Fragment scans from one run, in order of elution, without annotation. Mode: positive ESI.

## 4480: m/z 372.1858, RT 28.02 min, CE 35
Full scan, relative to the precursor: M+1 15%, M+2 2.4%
115.0049; 5
149.9489; 2
162.9918; 4
192.7778; 6
222.9102; 23
240.1284; 2
241.0681; 2
258.1874; 5
258.8396; 21
294.9031; 100
353.9517; 7
354.7719; 52

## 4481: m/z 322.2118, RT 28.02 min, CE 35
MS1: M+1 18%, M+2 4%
234.1415; 45
235.1532; 14
251.1532; 39
252.1390; 12
305.2226; 100
306.2320; 39

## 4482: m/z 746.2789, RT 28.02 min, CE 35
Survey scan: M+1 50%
234.1740; 9
251.2849; 5
322.3169; 100
516.3062; 3
697.2230; 3
728.4167; 4
736.6870; 4

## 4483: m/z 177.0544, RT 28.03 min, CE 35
144.9355; 100

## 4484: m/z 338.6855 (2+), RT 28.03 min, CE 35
217.7321; 17
221.0950; 7
250.1992; 11
251.3825; 9
252.1194; 9
264.0685; 7
267.2070; 17
268.1379; 7
288.2430; 8
291.8037; 11
292.9196; 34
294.0553; 13
297.4703; 12
298.1863; 7
302.0877; 11
306.2938; 86
307.1510; 10
310.5102; 7
311.3873; 8
320.1700; 100
321.2280; 71
322.2297; 13

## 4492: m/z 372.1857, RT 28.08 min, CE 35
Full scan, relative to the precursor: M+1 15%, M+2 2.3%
114.9874; 7
132.9390; 2
149.9970; 2
162.8700; 4
192.9189; 9
222.8324; 27
240.0572; 3
241.1118; 2
258.0099; 6
258.9102; 27
294.9908; 100
353.4285; 2
354.0303; 6
354.7659; 58

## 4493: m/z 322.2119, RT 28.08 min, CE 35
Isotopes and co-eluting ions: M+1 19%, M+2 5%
234.1350; 47
235.1460; 17
251.1594; 39
252.2386; 14
305.2325; 100
306.2264; 49

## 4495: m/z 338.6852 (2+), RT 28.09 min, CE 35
176.1086; 7
237.0716; 7
250.2782; 13
263.0527; 13
265.0469; 8
267.2220; 9
276.0794; 13
282.1400; 10
288.4292; 8
289.2171; 7
292.2010; 7
295.2805; 10
302.1554; 9
306.2436; 52
307.2673; 14
308.6169; 9
309.2178; 8
310.2697; 22
320.1887; 88
321.2978; 100
322.2681; 13
329.7574; 16

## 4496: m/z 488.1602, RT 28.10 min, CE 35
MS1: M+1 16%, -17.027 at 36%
178.9977; 4
212.9643; 4
230.9448; 45
242.9662; 2
248.8354; 26
259.0547; 6
261.0420; 3
276.9183; 66
303.0632; 14
308.1092; 5
312.1616; 4
320.7645; 10
341.0979; 6
358.9078; 3
370.9821; 4
388.9658; 41
406.9445; 85
424.1457; 11
424.8218; 100
435.0176; 3
453.1218; 2
470.2817; 3

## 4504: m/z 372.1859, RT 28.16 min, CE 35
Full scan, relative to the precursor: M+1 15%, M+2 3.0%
114.9465; 7
162.9738; 3
192.8615; 8
222.8737; 25
241.1130; 2
258.7257; 27
294.9072; 100
354.0818; 10
354.8079; 49

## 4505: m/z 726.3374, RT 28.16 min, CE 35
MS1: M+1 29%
437.8675; 16
463.2770; 31
528.2206; 27
534.5864; 22
549.3763; 100
594.3598; 26
633.3544; 94
682.3470; 49
708.3224; 50

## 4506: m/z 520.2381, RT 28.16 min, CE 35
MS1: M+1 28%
166.0111; 100
298.1523; 7

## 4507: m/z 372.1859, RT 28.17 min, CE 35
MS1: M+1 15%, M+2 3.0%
114.9547; 4
162.9681; 3
192.8779; 5
210.0978; 2
223.0766; 17
223.9553; 3
239.9495; 3
258.2879; 4
258.9129; 14
283.7740; 3
286.9343; 4
294.8579; 100
296.0224; 14
326.7000; 2
353.8352; 15
354.8067; 73
355.9386; 5
361.3825; 3

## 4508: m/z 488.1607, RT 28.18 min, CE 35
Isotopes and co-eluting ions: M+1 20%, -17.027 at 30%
213.0248; 3
230.9524; 48
242.9650; 3
248.2335; 4
248.9266; 20
259.0659; 4
261.0079; 4
273.0940; 3
276.8658; 60
302.9906; 11
312.0561; 4
320.9007; 8
371.2268; 2
389.1693; 32
406.2594; 12
407.0598; 74
424.2632; 13
424.9472; 100
434.8412; 3
452.9042; 4

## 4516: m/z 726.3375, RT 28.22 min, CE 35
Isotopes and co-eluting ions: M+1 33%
213.2417; 13
231.0919; 20
254.0815; 54
288.1503; 51
372.1762; 24
382.3692; 18
408.4023; 22
498.7223; 100
504.6145; 63
518.2743; 99
523.4438; 61
531.1608; 26
551.1614; 24
580.1515; 91
594.3818; 90
597.5063; 30
633.0382; 72
673.3370; 46
707.1553; 69
708.2048; 72
709.0745; 44

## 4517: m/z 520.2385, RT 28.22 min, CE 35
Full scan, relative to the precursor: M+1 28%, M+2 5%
165.9903; 100
298.1776; 5

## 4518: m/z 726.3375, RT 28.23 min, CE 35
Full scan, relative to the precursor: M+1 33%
529.1342; 19
541.6010; 47
549.6286; 100
563.2611; 40
611.0979; 27
683.2457; 94
691.5988; 42
708.5483; 47

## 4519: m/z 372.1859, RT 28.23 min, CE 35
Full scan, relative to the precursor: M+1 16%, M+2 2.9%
116.1046; 15
146.0576; 5
161.0164; 9
164.2065; 8
169.0425; 11
194.0697; 15
223.0874; 13
224.0858; 33
255.0661; 13
259.2264; 35
259.9610; 19
276.9895; 7
286.9337; 20
293.2249; 5
294.7954; 44
295.9998; 98
313.1516; 8
327.0863; 12
330.2923; 23
354.9655; 85
355.8560; 100
364.0294; 41

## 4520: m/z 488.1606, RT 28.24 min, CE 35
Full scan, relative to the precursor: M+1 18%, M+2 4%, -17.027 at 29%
213.0531; 3
230.9176; 36
249.0591; 13
259.1617; 3
260.9452; 5
277.0289; 43
302.9485; 14
312.1075; 3
320.9276; 7
389.0695; 34
405.8072; 6
406.9644; 69
424.7879; 100
453.0337; 4

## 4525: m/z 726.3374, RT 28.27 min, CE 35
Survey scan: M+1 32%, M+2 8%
498.4727; 47
564.2549; 40
578.0993; 52
593.4833; 52
594.5381; 28
680.8791; 100
681.6366; 31
683.5329; 53
690.3124; 61
696.1559; 53
708.4681; 69
709.4535; 60

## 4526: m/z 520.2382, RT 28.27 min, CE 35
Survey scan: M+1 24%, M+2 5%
165.9944; 100
298.0571; 7

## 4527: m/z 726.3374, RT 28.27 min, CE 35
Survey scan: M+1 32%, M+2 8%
211.8703; 15
379.7875; 27
401.1417; 19
426.2746; 27
490.1933; 34
498.4590; 26
499.4493; 33
525.5210; 17
549.3248; 100
574.8476; 35
595.3286; 58
607.1946; 12
666.0198; 85
677.0015; 76
709.1274; 85

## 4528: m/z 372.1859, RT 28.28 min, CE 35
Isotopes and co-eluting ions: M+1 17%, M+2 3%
193.8807; 15
210.2508; 24
210.9836; 11
223.1136; 15
224.0491; 6
257.0734; 8
258.3267; 10
259.2426; 8
259.9096; 7
272.9949; 7
294.1989; 10
294.8908; 31
295.9644; 42
298.7972; 9
310.1295; 8
323.9252; 15
329.1274; 14
331.2578; 9
341.8330; 7
354.3300; 31
355.3770; 100
356.2325; 20

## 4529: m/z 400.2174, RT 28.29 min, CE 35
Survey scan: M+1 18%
175.0939; 6
192.8741; 4
237.1645; 6
258.1824; 4
258.9773; 11
269.0260; 3
294.2843; 4
295.0965; 38
295.9193; 5
296.8418; 5
304.1422; 3
334.7268; 3
336.3247; 3
340.2875; 3
354.2223; 17
356.2184; 3
358.9472; 4
364.2343; 4
380.1192; 5
382.2304; 100
383.1043; 4
390.9803; 4

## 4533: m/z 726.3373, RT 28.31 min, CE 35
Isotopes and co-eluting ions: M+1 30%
311.7798; 58
341.0822; 100
372.0502; 31
382.1021; 52
402.3463; 25
413.9849; 37
477.1951; 37
498.3553; 56
510.2183; 62
533.5348; 28
541.7176; 26
550.8266; 20
558.2590; 27
565.5831; 29
594.2183; 67
598.3121; 35
609.0992; 59
613.3592; 49
645.7688; 90
652.2293; 86
666.5428; 33
691.1948; 24

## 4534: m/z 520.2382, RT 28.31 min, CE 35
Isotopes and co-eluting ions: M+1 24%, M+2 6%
166.0124; 100
167.1174; 60
249.0614; 2
298.2188; 7
299.2024; 4
355.9965; 3
359.3130; 6
371.2679; 3
392.3820; 2
403.2557; 8
477.7386; 2
502.9948; 8
504.4919; 3
512.3687; 3

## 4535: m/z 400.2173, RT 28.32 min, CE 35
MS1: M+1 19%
163.1210; 3
174.9883; 9
178.0480; 4
222.8495; 10
235.2188; 6
237.9633; 4
271.9133; 3
277.0344; 3
295.0484; 38
320.1387; 3
337.1960; 6
340.0831; 4
343.1264; 3
354.2556; 18
355.0519; 5
364.2317; 4
365.2827; 4
371.9444; 4
380.2576; 5
382.2521; 100
386.8159; 5
390.7913; 3

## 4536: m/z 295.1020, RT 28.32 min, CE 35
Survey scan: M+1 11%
96.9804; 37
114.9163; 81
119.9643; 12
126.9958; 10
132.9751; 43
145.0391; 47
148.0121; 13
161.0199; 7
162.9578; 5
166.0775; 5
169.0754; 6
175.0925; 14
177.1498; 5
186.7880; 7
204.9817; 9
217.0175; 11
222.9566; 7
241.0763; 47
249.1129; 19
259.1386; 88
277.0728; 100
286.7809; 5

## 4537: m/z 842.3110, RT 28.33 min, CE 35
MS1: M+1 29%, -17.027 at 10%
351.2954; 6
486.2977; 11
551.1964; 14
576.4540; 9
578.2999; 16
585.3964; 13
613.4402; 30
614.2645; 7
633.4168; 8
655.2059; 7
656.4483; 13
657.4731; 14
672.2563; 11
679.6255; 18
680.3478; 100
695.2090; 14
709.5005; 19
713.3823; 93
772.2213; 14
794.4117; 31
797.1325; 21
824.1091; 18

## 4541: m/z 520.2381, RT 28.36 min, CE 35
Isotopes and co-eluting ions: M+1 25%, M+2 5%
166.0080; 100
167.0112; 54
298.0782; 4
307.0994; 2
391.4353; 2
403.2761; 3
474.9575; 2
476.1031; 2
503.2825; 4
504.4962; 3

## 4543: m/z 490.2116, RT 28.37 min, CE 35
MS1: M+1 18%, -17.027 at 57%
162.9144; 6
278.1660; 5
279.0558; 5
293.0326; 15
297.2894; 5
308.1510; 6
309.1895; 4
310.8428; 12
320.8340; 25
325.1376; 24
339.0265; 43
343.2047; 11
361.2098; 17
372.1551; 6
391.2372; 6
408.9958; 4
415.2480; 8
425.9774; 14
426.8894; 16
454.8753; 5
472.0775; 29
472.7789; 100

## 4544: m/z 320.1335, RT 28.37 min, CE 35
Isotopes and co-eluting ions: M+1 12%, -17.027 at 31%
108.9825; 12
141.0063; 100
180.1411; 9
261.0819; 4
267.0599; 24
302.1931; 17
302.9497; 45

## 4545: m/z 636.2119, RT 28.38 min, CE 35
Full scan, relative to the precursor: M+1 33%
389.3499; 13
391.2244; 12
399.3055; 13
402.8005; 22
433.2038; 17
452.3179; 12
459.7441; 12
472.8666; 22
489.3605; 16
497.0178; 11
506.4319; 42
555.8594; 21
564.2239; 20
572.6131; 12
589.1834; 12
604.2752; 100
610.8405; 30
617.2900; 30
618.6579; 44
620.7897; 14
621.8658; 20
624.6078; 58

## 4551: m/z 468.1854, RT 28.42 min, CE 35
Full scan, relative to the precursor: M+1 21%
166.0810; 100
303.1815; 3
306.1583; 2

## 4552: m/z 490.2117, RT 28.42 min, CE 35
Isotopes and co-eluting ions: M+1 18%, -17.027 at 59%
163.0399; 5
166.1816; 4
179.1045; 3
293.1599; 10
295.9297; 3
296.8678; 8
310.7501; 5
320.8571; 19
325.1917; 15
338.2075; 4
339.0341; 32
343.2604; 4
344.3055; 2
357.3516; 2
361.0289; 9
371.9500; 4
415.3365; 7
425.8036; 2
443.3185; 3
444.1718; 3
471.0711; 5
472.6965; 100

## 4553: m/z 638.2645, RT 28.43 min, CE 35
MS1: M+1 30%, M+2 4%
242.8261; 17
284.7017; 16
293.2584; 59
302.8816; 36
321.2736; 39
338.9037; 100
437.2171; 16
444.2809; 15
458.2084; 22
461.3713; 16
462.1484; 28
472.4351; 45
473.1238; 62
504.2021; 42
505.2566; 15
506.2346; 17
508.9279; 21
519.9947; 21
540.0865; 14
574.2791; 25
575.9670; 13
620.3710; 72

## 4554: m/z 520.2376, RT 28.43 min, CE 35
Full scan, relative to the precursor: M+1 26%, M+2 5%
166.0225; 100
167.1178; 50
233.0458; 2
259.2076; 3
296.0646; 3
297.9385; 3
299.0746; 7
329.0821; 3
355.9493; 5
368.8466; 3
371.1577; 4
402.0656; 2
403.3169; 8
461.3589; 4
495.7887; 5
503.1982; 21

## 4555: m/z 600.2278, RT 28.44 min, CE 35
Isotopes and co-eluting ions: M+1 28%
288.1640; 17
298.1855; 88
306.3140; 24
328.0743; 20
377.0490; 22
381.1661; 31
413.1225; 39
437.1754; 53
439.3843; 30
442.2855; 24
460.1631; 52
467.4497; 38
469.8453; 37
470.8541; 41
513.3499; 37
540.0363; 34
541.2162; 23
554.3377; 21
564.1869; 50
572.1088; 32
581.2464; 100
582.0970; 98

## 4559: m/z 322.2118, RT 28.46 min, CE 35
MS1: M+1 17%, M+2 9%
234.1183; 43
251.1160; 37
305.2000; 100

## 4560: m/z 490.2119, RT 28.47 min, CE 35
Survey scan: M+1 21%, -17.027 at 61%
145.0393; 2
163.0727; 3
166.1172; 3
293.0208; 11
296.2921; 6
296.9721; 5
302.9572; 2
308.1978; 3
310.3177; 2
320.8252; 18
325.2078; 16
338.2124; 2
338.9648; 25
343.2937; 8
361.2356; 10
372.0598; 4
392.8681; 2
408.1981; 2
415.2227; 7
426.0912; 2
454.1797; 5
472.7239; 100

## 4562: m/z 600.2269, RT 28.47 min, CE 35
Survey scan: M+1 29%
200.0413; 52
229.1799; 36
231.1237; 41
297.9565; 68
393.0773; 63
394.1432; 41
405.3799; 42
407.4550; 31
418.4175; 31
422.4932; 42
423.2325; 61
434.1387; 100
438.0533; 49
461.7797; 50
467.5474; 49
482.0630; 39
511.3201; 29
553.9810; 34
556.3032; 82
571.7230; 71
581.1058; 53
582.2891; 78

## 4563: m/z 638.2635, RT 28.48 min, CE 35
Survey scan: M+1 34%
257.0673; 10
281.1698; 12
293.2980; 11
302.9020; 13
310.7007; 22
320.7938; 100
338.3939; 12
339.0866; 56
373.3055; 14
426.6750; 16
461.1528; 10
472.5183; 66
473.1447; 20
476.2117; 31
491.0707; 11
508.4868; 22
509.1550; 12
529.9371; 24
541.9573; 14
576.1552; 20
608.5748; 15
620.1947; 57

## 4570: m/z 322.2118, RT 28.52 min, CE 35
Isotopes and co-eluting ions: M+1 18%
234.1108; 47
251.1266; 39
305.1993; 100

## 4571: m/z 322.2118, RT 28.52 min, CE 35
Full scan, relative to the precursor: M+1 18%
234.1580; 30
235.1604; 34
251.1931; 25
252.2295; 31
305.2297; 47
306.2233; 100

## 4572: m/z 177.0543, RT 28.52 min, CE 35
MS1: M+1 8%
144.9891; 100

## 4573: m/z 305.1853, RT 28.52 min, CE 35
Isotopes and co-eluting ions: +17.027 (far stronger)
155.0614; 4
177.0908; 2
234.0615; 100

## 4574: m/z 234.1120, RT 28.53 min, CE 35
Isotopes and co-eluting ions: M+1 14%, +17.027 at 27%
176.9958; 100

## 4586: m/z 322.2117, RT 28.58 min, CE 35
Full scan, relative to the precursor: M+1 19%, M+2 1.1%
234.1216; 44
251.0876; 38
305.1885; 100

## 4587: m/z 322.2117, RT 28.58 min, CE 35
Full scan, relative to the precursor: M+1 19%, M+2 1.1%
177.1091; 2
234.1436; 49
235.2446; 20
248.1629; 2
251.1707; 41
252.1964; 17
305.2103; 100
306.2037; 52

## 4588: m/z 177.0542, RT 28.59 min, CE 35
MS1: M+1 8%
144.9726; 100

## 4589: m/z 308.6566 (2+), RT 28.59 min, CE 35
179.0397; 6
237.1826; 4
248.8502; 2
276.8364; 13
290.1557; 6
291.1701; 3
322.2378; 100

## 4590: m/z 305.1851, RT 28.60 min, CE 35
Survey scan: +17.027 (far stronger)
155.1480; 4
177.0205; 3
234.0688; 100

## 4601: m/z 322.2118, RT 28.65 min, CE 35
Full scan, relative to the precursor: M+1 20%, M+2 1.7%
155.0586; 4
177.0301; 5
234.1422; 45
235.1527; 17
248.1776; 7
249.2347; 2
251.1314; 33
252.1285; 13
305.2057; 100
306.2028; 46

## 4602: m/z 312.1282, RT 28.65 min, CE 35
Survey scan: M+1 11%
104.9770; 3
230.9421; 25
248.8652; 11
259.0515; 5
276.8776; 100

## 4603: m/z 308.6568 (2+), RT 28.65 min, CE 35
132.0386; 4
133.1136; 4
162.0214; 2
179.0699; 7
231.0147; 4
276.4600; 4
277.0735; 14
290.2271; 7
291.3108; 3
322.2597; 100

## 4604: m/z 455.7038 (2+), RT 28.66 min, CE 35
231.1522; 4
244.1100; 6
248.9327; 2
276.9267; 15
308.4966; 22
322.3192; 100
411.2505; 6
437.2268; 3
438.3466; 5
461.1535; 6
478.5014; 4
479.1224; 8
496.6151; 8
497.2650; 4
506.7398; 4
524.5584; 17
525.2551; 6
541.4604; 4
542.7183; 25
569.8112; 3
570.6716; 3
588.5317; 13

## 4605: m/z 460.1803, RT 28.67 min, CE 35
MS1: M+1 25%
166.0429; 100

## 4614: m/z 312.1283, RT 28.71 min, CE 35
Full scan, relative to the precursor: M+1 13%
104.8974; 2
230.9687; 25
248.9177; 10
259.0634; 5
276.8939; 100

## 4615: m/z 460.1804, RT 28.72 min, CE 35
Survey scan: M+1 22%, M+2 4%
166.0326; 100

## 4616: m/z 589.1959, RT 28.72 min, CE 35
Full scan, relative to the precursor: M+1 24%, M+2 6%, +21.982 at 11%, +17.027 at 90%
230.1227; 17
231.0253; 43
247.2450; 20
323.0637; 18
324.3317; 18
328.0094; 28
336.6720; 18
342.2553; 19
357.3124; 15
360.3032; 24
374.2117; 15
380.1266; 19
408.4003; 26
420.2717; 28
439.3334; 18
468.9028; 18
501.6627; 36
525.2963; 30
545.2267; 37
553.3007; 49
570.3198; 100
571.3866; 36

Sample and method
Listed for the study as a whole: Petroselinum crispum, blank sample
Mass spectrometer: LTQ-FT (Thermo Fisher Scientific)
This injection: tissue: root; organism: Petroselinum crispum; treatment: cultivation shelf grown; cultivar: Paramount
Title: LC-MS analysis of parsley
